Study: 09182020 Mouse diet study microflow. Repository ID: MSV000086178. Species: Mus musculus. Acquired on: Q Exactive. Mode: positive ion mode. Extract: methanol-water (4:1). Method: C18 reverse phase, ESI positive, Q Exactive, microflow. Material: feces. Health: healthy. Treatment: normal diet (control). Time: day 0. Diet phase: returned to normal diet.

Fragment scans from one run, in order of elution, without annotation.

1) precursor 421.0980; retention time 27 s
230.043/100.0
214.048/55.3
369.129/8.4
349.104/7.7
351.120/7.6
375.083/6.5
403.077/5.6
367.114/5.2
393.092/5.1
323.124/4.9
395.109/3.8
84.081/3.5
248.022/3.5
377.097/3.3

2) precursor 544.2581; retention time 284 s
462.206/100.0
444.197/34.8
460.190/13.1
386.191/8.3
430.181/6.2
426.192/6.1
384.177/5.7
364.150/4.6
442.182/4.0
414.186/4.0
458.176/3.8
412.169/3.7
521.246/3.3
366.163/2.9

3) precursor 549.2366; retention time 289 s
444.196/100.0
426.185/88.7
442.180/39.8
462.208/27.4
408.176/22.4
472.191/22.0
414.187/21.7
412.169/20.9
396.176/19.8
342.127/16.0
424.169/13.5
460.192/13.3
394.160/12.9
398.192/10.7

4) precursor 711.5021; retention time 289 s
249.185/100.0
267.195/34.6
285.206/19.4
303.171/9.1
121.102/7.3
135.117/4.6
231.176/4.5
213.165/4.4
355.263/4.3
133.102/4.2
107.086/4.1
153.091/3.7
119.086/3.5
93.070/2.7

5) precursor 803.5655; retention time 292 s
341.247/100.0
359.258/35.6
355.263/13.9
323.236/11.7
373.274/8.7
281.226/6.3
213.128/5.2
159.117/4.8
213.164/3.9
231.138/3.4
171.117/3.2
305.226/2.9
173.132/2.7
185.132/2.3

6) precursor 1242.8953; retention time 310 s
355.263/100.0
373.274/58.8
426.321/26.6
337.252/6.7
245.154/3.8
391.282/3.7
319.242/3.6
817.585/2.9
213.164/2.2

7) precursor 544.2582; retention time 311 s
426.185/100.0
408.175/37.0
444.196/35.3
462.207/31.9
424.170/12.4
440.165/8.6
390.166/8.2
406.160/7.4
382.159/4.7
396.175/4.6
480.215/4.3
422.154/4.2
476.185/4.1
378.167/3.7

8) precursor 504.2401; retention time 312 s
409.183/100.0
463.214/94.7
427.194/77.6
371.259/46.6
445.203/41.1
162.055/36.3
353.249/20.2
424.308/16.7
407.169/14.6
481.226/12.8
251.179/9.6
335.238/8.6
389.158/8.2
473.305/8.0

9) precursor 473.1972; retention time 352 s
473.198/100.0
455.187/40.2
319.194/18.2
172.952/17.3
337.205/16.0
228.979/12.5
210.968/12.0
154.942/10.9
399.160/5.1
136.932/4.5
190.963/3.0
192.957/2.4
417.171/2.4
81.070/1.9

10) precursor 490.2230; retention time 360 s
449.198/100.0
172.952/22.6
154.942/18.5
210.968/16.7
228.978/14.2
467.210/13.7
431.188/9.9
136.931/6.4
393.171/5.4
490.223/4.5
190.963/4.3
472.213/2.9
246.989/2.6
375.158/2.1

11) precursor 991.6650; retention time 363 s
184.073/100.0
104.107/77.3
496.340/53.1
86.097/18.5
478.329/11.6
308.183/3.3
375.323/3.3
488.176/3.2
485.657/3.1
497.565/3.1
94.035/3.1
105.127/3.0
192.913/2.9
177.096/2.5

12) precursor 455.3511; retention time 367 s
437.342/100.0
455.357/88.9
143.107/69.7
185.133/69.1
314.277/55.6
109.102/36.0
97.102/35.8
161.133/34.3
125.096/33.1
187.148/32.4
191.144/30.8
135.117/28.4
201.164/27.8
173.133/27.2

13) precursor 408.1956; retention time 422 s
335.167/100.0
334.164/22.5
333.151/10.5
376.193/4.6
332.145/3.2
238.066/3.0
331.135/2.7
353.176/2.6
90.948/2.5
267.068/2.4
378.186/2.2
375.190/2.1

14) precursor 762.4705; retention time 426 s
335.167/100.0
334.159/33.8
457.231/27.8
337.274/10.7
333.152/7.0
408.196/6.8
378.186/5.6
353.179/5.4
120.967/4.8
756.580/4.6
610.912/3.7
730.559/3.7
86.098/3.5
374.285/3.3

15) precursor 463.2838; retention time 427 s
463.283/100.0
187.037/90.9
299.234/69.0
176.992/14.9
251.028/8.3
443.753/6.1
426.674/6.0
95.086/5.3
327.759/5.3
169.097/4.6
222.763/4.6
130.062/4.3

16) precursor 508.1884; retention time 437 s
223.064/100.0
299.062/93.9
297.082/40.4
355.070/35.9
225.043/22.5
149.045/21.4
167.055/20.8
371.101/19.2
281.052/17.2
285.009/15.8
137.060/14.2
389.341/9.6
227.022/9.3
429.092/8.3

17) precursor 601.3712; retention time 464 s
601.370/100.0
119.086/18.3
95.086/15.6
145.101/14.9
529.498/14.2
81.070/14.1
121.102/14.1
133.101/13.8
109.102/13.5
107.086/11.1
93.070/9.7
157.101/9.6
221.153/9.2
135.117/8.9

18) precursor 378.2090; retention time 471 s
337.182/100.0
355.193/83.8
335.167/51.8
378.208/18.6
333.152/14.7
353.177/5.5
355.149/4.0
331.136/3.6
257.083/3.4
255.068/3.3
376.196/2.6
237.058/2.5
241.053/2.2
134.989/2.1

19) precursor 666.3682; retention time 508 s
621.311/100.0
509.186/24.4
223.052/21.8
565.249/12.6
279.114/11.8
433.154/10.5
453.123/10.3
271.205/7.1
335.177/6.6
215.143/6.4
147.117/4.8
244.998/4.3
397.061/3.8
241.062/3.5

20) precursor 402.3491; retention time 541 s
402.349/100.0
177.091/59.7
137.060/36.4
138.068/23.8
136.052/16.8
150.068/11.7
163.076/5.0
191.107/3.0
83.086/2.2
149.060/2.1
108.057/2.1
97.102/2.1
192.115/1.7
121.065/1.6

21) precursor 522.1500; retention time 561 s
299.062/100.0
167.056/23.7
149.045/16.3
281.051/14.7
344.977/11.4
415.037/10.9
91.058/7.4
359.029/7.0
239.094/6.2
283.030/6.0
503.107/3.3
221.084/2.6

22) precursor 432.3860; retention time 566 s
432.387/100.0
165.091/39.7
166.095/34.7
167.097/15.6
164.083/14.4
206.126/5.2
207.129/2.5
205.123/2.0
168.100/1.9
136.089/1.7
164.115/1.5
150.100/1.3
317.114/1.2
193.113/1.1

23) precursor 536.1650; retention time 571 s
299.062/100.0
167.056/23.8
149.045/20.7
281.051/16.6
344.977/14.5
415.037/12.4
91.058/9.7
359.028/8.4
239.095/7.9
283.031/6.1
223.064/4.6
503.108/4.6
225.043/4.5
221.084/4.3

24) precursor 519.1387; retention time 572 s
299.062/100.0
167.056/31.0
149.045/24.4
344.977/17.0
91.058/16.9
281.051/14.3
415.036/9.9
283.030/8.9
239.095/7.9
359.029/7.4
225.043/6.3
221.085/4.0
223.064/3.8

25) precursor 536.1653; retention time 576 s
299.062/100.0
167.055/22.6
149.045/19.3
281.051/16.8
344.977/13.1
415.037/11.7
91.058/9.3
359.028/8.0
239.095/7.2
283.030/5.9
225.043/5.2
503.108/4.0
223.064/3.9
221.084/3.1
